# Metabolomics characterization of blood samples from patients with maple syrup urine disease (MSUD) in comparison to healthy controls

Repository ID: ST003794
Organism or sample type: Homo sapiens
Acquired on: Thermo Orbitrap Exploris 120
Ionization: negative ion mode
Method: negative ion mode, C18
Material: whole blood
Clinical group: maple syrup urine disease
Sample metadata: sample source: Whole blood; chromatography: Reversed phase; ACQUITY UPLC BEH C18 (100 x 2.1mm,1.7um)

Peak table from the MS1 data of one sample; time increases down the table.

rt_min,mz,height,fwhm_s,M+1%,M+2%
2.13,240.925,7.4e4,8,-,-
2.13,613.032,7.4e4,3,-,-
2.13,461.159,6.7e4,7,-,-
2.13,553.266,6.4e4,4,-,-
2.13,623.224,6.2e4,3,-,-
2.13,285.271,5.6e4,4,-,-
2.13,502.176,5.3e4,4,-,-
2.13,595.203,4.6e4,3,-,-
2.13,379.156,2.3e5,6,23,-
2.13,119.033,1.8e5,40,-,-
2.13,645.327,8.7e4,3,-,-
2.13,226.909,6.2e4,8,-,-
2.13,216.038,5.0e4,12,-,-
2.13,570.132,4.5e4,4,-,-
2.14,98.939,4.1e5,7,-,-
2.14,221.155,2.6e5,5,15,-
2.14,323.169,2.1e5,6,-,-
2.14,204.018,1.4e5,14,-,-
2.14,681.398,1.3e5,3,-,-
2.14,487.131,1.2e5,3,-,-
2.14,640.027,9.8e4,3,-,-
2.14,395.130,7.9e4,4,-,-
2.14,374.164,6.6e4,4,-,-
2.14,299.160,6.1e4,1,-,-
2.14,667.382,4.7e4,2,-,-
2.14,409.099,4.1e4,2,-,-
2.14,396.146,4.7e5,4,19,-
2.14,218.031,3.8e5,28,-,-
2.14,393.172,3.8e5,6,23,-
2.14,279.164,3.7e5,3,14,-
2.14,277.184,3.0e5,6,-,-
2.14,219.027,2.9e5,27,-,-
2.14,501.173,1.9e5,4,-,-
2.14,622.222,1.9e5,4,-,-
2.14,308.223,1.2e5,3,-,-
2.14,341.270,1.2e5,3,-,-
2.14,87.009,1.1e5,8,-,-
2.14,465.102,1.0e5,4,-,-
2.14,488.128,9.1e4,5,-,-
2.14,594.021,5.0e4,1,-,-
2.14,826.597,4.6e4,4,-,-
2.14,603.011,4.5e4,2,-,-
2.14,710.477,4.5e4,10,-,-
2.14,130.016,4.4e4,3,-,-
2.14,481.354,4.4e4,3,-,-
2.14,204.085,4.3e4,7,-,-
2.14,369.127,6.9e4,3,-,-
2.14,475.175,6.7e4,7,-,-
2.14,884.537,5.7e4,21,-,-
2.14,416.198,5.4e4,3,-,-
2.14,239.067,4.5e4,4,-,-
2.14,149.010,4.3e4,1,-,-
2.14,270.935,4.3e4,4,-,-
2.15,165.041,3.3e5,2,-,-
2.15,217.035,2.3e5,25,-,-
2.15,421.227,2.0e5,4,25,-
2.15,431.193,9.0e4,10,-,-
2.15,323.259,8.9e4,5,-,-
2.15,432.217,7.5e4,3,-,-
2.15,275.169,5.9e4,2,-,-
2.15,682.401,4.9e4,2,-,-
2.15,324.172,4.8e4,4,-,-
2.15,668.457,1.9e5,13,-,-
2.15,205.014,1.8e5,32,-,-
2.15,321.220,7.2e4,2,-,-
2.15,412.120,6.2e4,4,-,-
2.15,241.923,5.8e4,5,-,-
2.15,339.327,5.7e4,9,-,-
2.15,643.443,5.5e4,6,-,-
2.15,85.029,4.9e4,3,-,-
2.15,343.995,4.5e4,8,-,-
2.15,166.040,4.1e4,1,-,-
2.16,619.289,1.6e5,4,39,-
2.16,399.184,1.3e5,2,-,-
2.16,679.063,9.0e4,4,-,-
2.16,475.199,7.5e4,16,-,-
2.16,343.266,7.4e5,3,17,-
2.16,89.024,6.5e5,3,-,-
2.16,235.170,2.5e5,4,-,-
2.16,342.270,2.1e5,3,-,-
2.16,386.277,1.4e5,2,-,-
2.16,158.941,1.2e5,5,-,-
2.16,417.193,5.9e4,4,-,-
2.16,211.170,5.7e4,2,-,-
2.16,463.343,5.7e4,14,-,-
2.16,171.066,5.0e4,4,-,-
2.17,387.273,2.4e5,2,21,-
2.17,249.186,9.9e4,6,-,-
2.17,617.063,9.9e4,4,-,-
2.17,465.359,9.7e4,12,-,-
2.17,748.529,9.1e4,11,-,-
2.17,764.514,8.4e4,11,-,-
2.17,629.003,7.0e4,3,-,-
2.17,568.982,5.6e4,4,-,-
2.17,129.976,4.3e4,3,-,-
2.17,786.529,4.0e4,2,-,-
2.17,199.170,6.5e5,2,11,-
2.17,698.513,1.4e5,20,-,-
2.17,159.009,5.4e4,22,-,-
2.17,924.454,5.2e4,4,-,-
